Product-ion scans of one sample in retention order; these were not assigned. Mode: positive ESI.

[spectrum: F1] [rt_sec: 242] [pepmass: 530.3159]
99.022=36
125.093=57
133.086=46
151.098=54
167.111=34
177.114=52
181.052=34
215.128=100
233.147=38
239.144=34
241.117=57
259.156=62
267.183=37
274.040=35
294.199=35
314.160=36
329.169=40
345.208=42
391.194=36
393.198=40
457.258=59
473.340=35
481.156=40
496.785=57
497.289=61
499.261=49
506.799=37
523.275=50

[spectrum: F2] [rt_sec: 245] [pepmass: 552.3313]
109.028=30
133.085=41
159.940=14
168.122=24
195.119=35
196.124=16
207.052=14
215.128=100
239.149=30
256.179=15
259.156=18
283.174=35
297.175=14
300.200=18
373.188=32
377.722=15
391.197=20
421.743=14
435.229=17
470.292=16
475.254=25
479.249=18
490.266=15
519.286=16
519.294=27
523.273=32
550.333=19
552.326=28

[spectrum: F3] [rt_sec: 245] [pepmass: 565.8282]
133.087=77
151.097=30
153.055=40
215.125=100
241.105=48
241.816=34
251.126=31
265.159=30
272.144=30
285.140=29
285.152=32
300.202=42
327.206=72
331.192=29
380.718=30
382.718=34
400.228=32
401.231=30
404.215=34
424.028=34
435.224=38
438.248=33
469.283=28
479.238=40
523.267=34
524.243=30
549.343=29
550.299=31

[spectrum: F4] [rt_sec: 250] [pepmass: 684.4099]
89.059=35
109.028=19
133.085=73
177.109=48
195.124=23
197.079=20
215.128=100
239.149=24
241.107=25
259.153=38
300.199=20
303.202=25
305.154=34
327.200=19
329.164=26
344.227=24
349.187=27
371.232=21
426.271=18
432.279=26
567.300=32
607.326=19
649.346=25
655.354=25
659.880=38
660.391=30
660.881=23
684.415=52

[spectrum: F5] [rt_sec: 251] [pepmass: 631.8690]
133.086=35
151.100=20
153.053=32
177.112=33
215.130=100
239.149=45
259.123=22
261.125=33
273.162=20
278.193=33
283.163=31
286.136=19
303.174=29
344.232=19
345.193=22
358.064=20
360.128=21
371.224=27
385.052=21
387.146=20
388.255=19
391.221=22
409.259=22
479.247=32
487.799=21
516.652=29
546.249=20
567.812=24

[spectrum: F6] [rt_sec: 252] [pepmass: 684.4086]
89.061=17
109.029=13
133.085=15
153.053=25
175.106=14
195.119=15
197.080=15
215.127=100
216.133=19
261.133=13
283.176=27
285.129=13
300.205=13
303.179=31
329.156=19
347.206=13
373.179=16
382.240=14
393.212=14
415.252=14
417.215=19
431.221=15
512.266=12
567.294=18
602.378=13
611.326=13
659.880=27
684.407=38

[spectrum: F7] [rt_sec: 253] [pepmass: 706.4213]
109.030=46
125.058=26
133.085=56
151.098=32
153.051=86
177.111=37
215.128=96
241.107=27
278.193=24
283.174=35
285.134=43
300.200=41
303.177=51
305.160=30
327.204=25
344.228=37
347.169=31
349.180=34
371.236=37
388.251=25
415.257=27
437.233=47
523.291=36
567.300=35
682.397=27
693.359=25
699.384=30
706.422=100

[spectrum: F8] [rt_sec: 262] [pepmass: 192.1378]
119.046=46
120.067=23
151.952=10
157.022=54
161.061=34
167.963=37
175.033=40
175.094=50
175.144=32
192.141=100

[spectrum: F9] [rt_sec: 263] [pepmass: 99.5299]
88.022=100
97.026=85

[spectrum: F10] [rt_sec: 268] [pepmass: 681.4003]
133.085=95
153.053=51
182.096=56
193.126=53
213.147=46
214.154=55
228.129=51
253.141=100
276.163=69
285.134=47
295.161=48
307.873=74
327.201=75
328.199=58
329.086=49
343.698=46
365.144=49
388.206=52
388.262=51
405.235=63
413.253=56
415.260=69
417.207=52
427.778=67
433.284=49
506.275=65
540.299=69
679.381=48

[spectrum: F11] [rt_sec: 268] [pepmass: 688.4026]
102.068=55
124.077=100
133.086=52
157.086=52
177.111=65
181.049=58
195.101=54
199.161=77
211.113=63
243.152=58
251.075=96
274.040=53
286.186=58
315.189=67
329.266=57
347.270=68
356.137=54
385.227=55
386.382=54
419.753=66
463.752=53
470.304=57
476.255=54
554.330=55
567.295=59
615.355=67
667.648=53
676.037=55

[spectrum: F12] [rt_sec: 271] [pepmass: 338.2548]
108.886=3
129.089=24
138.095=30
147.086=20
177.125=38
195.115=24
202.110=23
209.203=36
225.122=24
229.079=24
229.142=100
230.149=21
251.085=5
273.188=20
274.007=30
277.182=25
278.212=21
279.091=35
287.099=19
290.098=19
291.128=22
297.101=10
306.167=28
320.160=27
320.224=19
321.164=17
321.199=30
336.229=24

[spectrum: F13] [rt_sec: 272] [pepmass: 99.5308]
88.023=100
91.034=25
97.026=33

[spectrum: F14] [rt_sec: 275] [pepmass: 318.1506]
129.091=44
135.079=33
137.102=33
144.023=33
145.111=37
146.997=33
147.030=33
153.030=46
153.126=35
158.999=46
162.021=39
171.114=37
189.112=32
191.037=100
200.043=47
217.108=33
219.014=59
235.963=34
237.021=33
260.120=35
272.180=44
279.043=33
291.121=43
300.199=33
301.200=35
302.135=36
303.231=37
318.155=44

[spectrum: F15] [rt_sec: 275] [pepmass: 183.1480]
97.069=29
97.967=64
123.041=36
125.060=27
127.051=52
156.135=100
165.096=48
183.150=39

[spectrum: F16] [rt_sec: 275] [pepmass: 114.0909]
96.081=8
114.090=100

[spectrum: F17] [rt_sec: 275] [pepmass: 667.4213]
89.058=77
99.048=49
102.067=57
109.027=61
125.060=70
151.103=51
153.053=78
168.124=75
177.110=70
195.123=74
199.133=100
209.108=49
211.237=63
221.142=52
236.158=49
240.119=49
251.166=52
297.114=53
311.193=50
391.192=65
397.259=53
455.794=60
468.276=61
538.780=54
612.341=56
660.002=49
660.533=51
665.429=85

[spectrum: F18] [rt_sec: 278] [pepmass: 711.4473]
83.050=44
133.087=40
133.102=45
135.031=84
141.089=40
149.135=42
191.065=44
199.133=50
223.171=41
229.142=83
232.119=42
249.129=42
261.060=100
262.176=41
267.176=40
277.148=45
283.183=59
300.189=44
347.173=41
367.248=40
371.236=42
372.977=55
388.249=58
426.229=40
436.248=42
655.357=55
709.355=40
711.441=51

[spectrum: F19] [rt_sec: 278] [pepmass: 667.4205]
89.059=54
101.062=60
107.048=100
114.092=77
117.088=57
121.097=54
125.057=64
127.105=68
158.090=67
162.145=63
169.083=59
177.118=74
183.147=58
193.123=54
199.129=74
215.153=53
221.134=62
227.166=54
262.102=56
267.133=65
325.102=53
401.227=56
411.264=69
437.260=64
504.318=55
523.265=92
627.382=71
640.848=57

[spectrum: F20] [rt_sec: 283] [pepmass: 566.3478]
93.067=46
105.066=48
113.058=50
119.082=40
135.084=54
153.054=71
175.067=41
197.116=45
205.105=40
217.152=45
222.184=46
223.131=43
241.106=40
243.163=51
256.178=40
261.108=40
330.172=51
338.163=60
347.164=41
389.221=45
392.168=43
435.161=40
442.720=43
450.267=41
469.447=44
558.847=40
563.357=100
564.361=77

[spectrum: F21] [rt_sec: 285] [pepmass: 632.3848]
103.073=62
124.053=51
125.078=66
126.058=58
133.085=100
153.052=59
168.102=72
172.113=61
195.125=52
196.088=58
241.103=51
243.125=54
243.157=64
243.183=74
244.165=60
291.185=52
305.159=53
317.201=52
344.226=90
365.279=89
397.247=58
432.259=51
438.231=58
474.309=55
475.280=53
542.353=71
587.361=52
587.592=55

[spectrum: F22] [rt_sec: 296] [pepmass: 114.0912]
97.028=19
114.091=100

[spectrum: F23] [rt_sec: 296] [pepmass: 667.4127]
89.057=50
102.067=81
123.116=68
124.075=100
131.076=45
133.086=45
168.112=55
199.131=57
251.198=49
256.172=75
260.153=58
277.215=45
285.121=46
285.147=60
293.125=53
302.193=44
304.187=48
306.699=48
316.351=46
345.203=46
378.982=44
416.257=49
421.241=63
465.295=51
506.396=43
571.831=43
633.374=48
665.354=62

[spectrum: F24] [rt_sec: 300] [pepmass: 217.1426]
92.941=40
115.077=31
125.062=49
125.095=100
135.079=37
135.116=30
136.841=34
143.066=29
171.095=26
184.098=47
185.116=27
189.103=37
195.098=36
199.094=31
203.130=68

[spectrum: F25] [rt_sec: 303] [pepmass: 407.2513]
96.085=24
121.108=32
123.078=23
131.971=18
133.100=24
134.090=22
135.082=17
139.052=23
151.079=22
151.106=18
167.032=20
167.075=28
179.104=17
182.121=20
187.058=27
192.996=17
278.189=24
329.104=18
329.212=18
343.190=34
346.287=23
361.178=17
373.388=17
374.191=25
389.236=32
390.239=17
391.255=16
407.255=100

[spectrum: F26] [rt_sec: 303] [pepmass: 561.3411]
97.062=74
104.926=80
125.096=65
126.096=74
140.067=67
149.094=81
155.105=69
165.095=65
177.115=88
177.154=89
197.077=75
213.088=69
223.095=69
225.145=74
265.068=70
281.104=79
288.147=71
293.211=77
300.199=66
307.148=67
382.088=69
389.264=69
415.268=76
462.332=65
487.272=65
528.160=74
552.245=73
561.342=100

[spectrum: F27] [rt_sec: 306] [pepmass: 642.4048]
91.040=36
105.070=38
109.032=35
133.088=33
163.060=35
177.162=29
283.260=100
283.315=30
285.840=38
301.271=31
315.108=30
319.207=36
324.160=48
327.217=36
348.833=30
350.193=32
358.214=30
359.208=33
384.244=30
388.253=30
496.261=29
546.370=29
595.221=32
608.305=31
611.368=29
614.996=32
617.339=30
638.043=45

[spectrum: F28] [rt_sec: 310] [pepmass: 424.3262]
99.080=36
115.075=34
127.109=27
141.064=32
157.121=92
158.120=30
159.115=45
159.131=25
164.075=27
175.133=27
179.075=34
181.089=26
200.162=27
211.133=31
215.164=50
220.942=53
237.076=29
245.101=29
261.070=26
295.188=35
297.221=26
297.965=26
309.113=25
372.259=38
378.723=31
386.777=29
407.303=100
409.283=31

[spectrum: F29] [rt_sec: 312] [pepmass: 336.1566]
109.100=34
123.120=53
124.115=48
125.056=44
136.050=100
144.119=46
157.087=39
181.030=32
181.135=18
187.150=27
210.120=58
220.203=45
223.237=9
225.113=39
257.169=41
274.227=34
283.121=19
298.277=35
299.229=45
301.244=36
307.120=40
318.278=33
333.794=9

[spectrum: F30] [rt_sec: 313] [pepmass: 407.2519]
121.041=42
121.062=14
145.106=24
147.120=15
161.129=18
169.122=15
179.088=13
197.085=16
213.148=21
221.119=19
233.077=17
233.174=21
243.209=14
253.029=18
277.029=17
286.193=14
299.253=16
338.207=16
348.981=17
351.068=16
360.249=18
362.145=16
367.175=14
386.926=23
389.244=35
389.291=17
390.237=11
407.252=100

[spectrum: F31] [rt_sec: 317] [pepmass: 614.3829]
121.101=47
153.057=44
167.109=43
191.178=47
201.128=45
234.141=61
242.965=43
269.286=43
283.185=49
285.138=100
287.200=53
291.067=56
294.171=46
307.190=43
334.154=43
391.188=56
403.245=52
417.122=53
429.243=52
443.775=46
513.129=44
524.266=65
528.969=63
570.358=43
579.395=47
583.854=48
597.410=47
598.344=67

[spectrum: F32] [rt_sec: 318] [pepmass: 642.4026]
113.058=32
133.083=34
149.130=38
163.119=44
165.095=36
199.134=44
221.154=38
226.164=34
237.223=31
241.140=38
252.005=32
253.057=41
283.262=95
293.214=34
300.699=34
301.271=100
325.120=36
349.171=33
383.212=37
429.144=33
443.758=37
452.270=38
479.371=33
480.298=37
491.177=33
546.319=42
588.431=33
597.307=41

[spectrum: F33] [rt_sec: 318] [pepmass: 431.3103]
107.083=15
109.110=16
119.080=14
133.062=14
135.079=20
170.962=15
201.128=12
209.096=19
241.158=15
245.126=12
254.247=100
255.238=11
256.991=11
261.218=18
267.156=11
279.191=14
312.249=22
316.921=13
326.721=11
351.215=11
361.233=11
373.864=15
395.229=15
399.235=15
414.317=13
427.178=11
429.280=13
431.308=61

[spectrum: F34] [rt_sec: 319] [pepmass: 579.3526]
143.104=39
163.116=50
195.137=48
227.125=43
229.160=42
239.137=44
243.147=59
277.099=46
291.202=43
292.156=55
295.680=56
350.688=56
351.217=45
381.145=46
393.240=50
419.049=50
422.245=50
439.243=60
446.741=46
451.294=41
459.243=51
499.348=46
515.310=41
521.157=52
522.838=45
576.829=44
577.338=100
579.345=84

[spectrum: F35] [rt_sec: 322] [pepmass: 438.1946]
80.059=17
91.051=19
95.086=16
121.066=13
130.980=12
145.056=12
156.072=13
177.088=12
221.113=14
235.164=15
249.214=15
255.136=11
261.192=12
275.150=15
283.165=11
297.255=12
303.117=12
304.115=15
349.175=16
385.321=15
402.255=13
407.259=12
411.260=18
420.140=16
424.029=18
429.243=15
436.288=20
438.192=100

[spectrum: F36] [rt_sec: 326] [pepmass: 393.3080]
95.086=58
110.070=42
126.056=60
127.073=39
147.076=49
149.060=58
156.075=49
157.095=53
158.961=46
208.103=41
247.172=55
269.259=43
271.158=43
277.135=42
279.191=38
290.094=46
290.243=64
334.201=44
351.153=43
355.283=52
359.223=52
373.242=42
376.293=52
377.231=81
377.374=42
386.097=42
391.223=39
393.304=100

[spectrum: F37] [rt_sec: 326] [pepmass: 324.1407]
106.071=25
117.017=25
117.066=24
133.063=32
147.078=26
151.075=53
152.078=26
159.084=30
161.061=24
162.069=28
171.083=28
174.069=27
175.077=45
176.082=100
185.098=43
189.089=26
200.128=32
230.103=29
230.132=67
231.105=26
235.087=28
243.107=28
244.103=32
267.092=29
295.161=25
305.204=36
308.138=45
309.155=26

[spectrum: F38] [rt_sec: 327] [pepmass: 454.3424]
102.068=36
107.087=36
123.098=57
141.087=40
143.106=42
145.104=37
153.052=55
158.083=61
166.057=36
178.135=41
203.069=43
212.876=42
272.210=49
313.177=41
329.981=50
339.250=48
347.909=44
351.146=35
359.212=42
362.698=37
385.231=35
391.251=36
393.263=45
401.824=41
408.338=40
436.344=39
451.349=41
454.347=100

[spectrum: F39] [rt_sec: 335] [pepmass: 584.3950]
125.091=19
127.071=20
149.058=19
153.052=18
153.123=19
225.145=17
233.153=21
235.169=17
239.150=24
247.112=23
261.044=18
269.233=19
273.132=19
277.095=17
284.188=100
284.225=49
285.187=51
286.204=18
288.920=20
293.255=20
301.205=22
303.082=19
327.207=17
399.218=19
413.302=15
449.758=22
481.265=16
504.791=16

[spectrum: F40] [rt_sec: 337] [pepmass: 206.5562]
105.032=100
178.999=26
195.046=36
196.040=36
197.004=31
204.056=43

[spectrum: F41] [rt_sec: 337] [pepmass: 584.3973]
99.038=17
149.061=20
175.094=25
181.159=14
207.183=19
213.186=16
223.130=16
224.114=14
255.225=15
267.163=14
284.190=100
285.114=14
285.189=67
286.193=29
301.210=14
302.220=14
322.269=14
325.238=13
337.147=15
361.230=14
371.224=15
394.719=16
420.091=15
437.234=14
546.327=19
553.305=17
581.296=17
582.835=14

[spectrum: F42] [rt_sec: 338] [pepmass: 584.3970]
132.111=35
137.062=33
149.057=32
165.092=30
177.109=30
190.951=32
225.187=31
236.149=30
248.110=33
259.117=29
267.165=35
283.281=27
284.188=100
284.303=34
285.187=32
293.255=29
301.165=30
301.210=49
336.134=28
381.250=29
400.212=48
416.254=27
458.264=31
476.298=38
518.374=34
527.402=35
558.344=32
563.349=30

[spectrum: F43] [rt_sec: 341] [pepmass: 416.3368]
110.070=16
133.068=16
136.105=21
144.097=17
149.094=17
150.135=21
160.106=18
207.175=18
211.940=19
219.216=18
245.107=17
261.169=20
277.013=14
277.980=24
284.296=18
289.076=27
309.173=16
312.288=16
329.140=17
330.201=21
331.134=26
339.246=16
358.233=24
359.125=15
361.268=21
364.404=14
383.259=26
416.337=100

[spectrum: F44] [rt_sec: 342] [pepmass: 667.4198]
135.117=59
163.076=58
166.057=61
177.112=81
212.146=61
225.182=100
237.073=52
240.230=57
265.168=66
277.205=51
282.159=51
293.258=66
300.209=53
321.146=55
359.024=57
369.216=56
371.222=66
373.184=57
393.212=72
405.279=63
432.281=94
461.303=53
475.362=52
483.290=57
523.264=65
524.298=54
615.425=54
665.430=66

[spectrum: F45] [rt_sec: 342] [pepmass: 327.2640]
112.062=45
113.022=22
121.069=39
143.104=24
165.118=25
166.118=34
201.147=29
217.199=20
226.218=100
227.041=22
227.229=29
242.968=29
245.039=32
268.260=24
269.256=9
279.165=28
280.968=27
282.175=31
308.205=20
309.365=22
309.925=12
310.103=34
311.217=24
311.242=17
317.087=15
325.127=28
325.156=16
325.235=47

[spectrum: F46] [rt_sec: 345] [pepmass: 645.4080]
89.061=58
102.092=42
197.077=43
214.186=100
225.184=94
239.141=78
250.021=49
273.182=42
280.242=47
325.149=47
328.282=47
344.235=73
363.194=53
365.243=41
367.160=48
391.129=41
393.208=42
397.196=43
401.749=55
415.246=70
435.228=48
460.804=52
490.318=46
515.058=46
567.307=43
622.388=43
625.367=46
643.397=56

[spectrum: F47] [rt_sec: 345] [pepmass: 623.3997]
121.064=36
133.088=34
140.020=35
225.183=100
272.200=29
273.100=28
281.184=31
295.147=28
302.204=28
305.228=28
311.210=46
312.130=27
325.206=28
327.194=29
327.221=30
336.198=29
345.207=29
376.309=28
417.220=29
449.771=28
521.343=28
523.276=36
539.293=33
591.352=28
607.305=33
609.405=31
620.370=35
621.337=35

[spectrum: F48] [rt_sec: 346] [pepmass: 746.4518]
109.100=52
124.082=51
133.095=52
145.048=100
164.082=54
164.123=51
167.109=71
169.122=62
207.014=51
241.109=98
261.070=55
265.178=51
296.173=56
325.108=73
325.159=61
331.134=52
333.208=61
339.253=52
350.200=57
397.203=52
405.325=80
417.256=52
485.194=54
511.311=52
525.327=51
646.335=51
713.961=50
715.454=83

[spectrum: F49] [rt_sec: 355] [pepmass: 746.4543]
89.057=47
117.073=42
141.158=47
145.050=38
163.062=100
177.109=56
191.062=39
212.149=38
231.157=42
239.208=44
253.187=40
283.179=47
284.182=38
300.218=40
307.152=40
322.180=38
325.111=67
349.181=42
368.731=58
403.304=40
445.255=43
520.318=39
633.922=38
640.063=42
706.439=47
709.485=45
714.408=38
724.956=42

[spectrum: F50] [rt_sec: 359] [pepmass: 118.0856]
112.153=22
118.085=100

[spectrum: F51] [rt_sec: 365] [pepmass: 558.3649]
93.068=34
133.090=35
135.100=34
143.104=35
144.081=44
151.093=35
151.115=32
168.120=37
197.105=40
198.089=32
215.147=40
227.201=100
228.138=64
241.127=40
243.169=40
281.211=34
305.173=39
347.275=34
389.205=36
393.227=40
400.178=36
406.765=33
457.205=35
487.353=36
519.285=41
521.312=36
536.315=32
544.610=41

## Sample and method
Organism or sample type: Homo sapiens
Mass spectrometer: maXis
Clinical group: healthy
Material: skin swab, Face
Time: week 9
Method: C18 positive ESI, maXis Q-TOF
Treatment: personal products resumed
Data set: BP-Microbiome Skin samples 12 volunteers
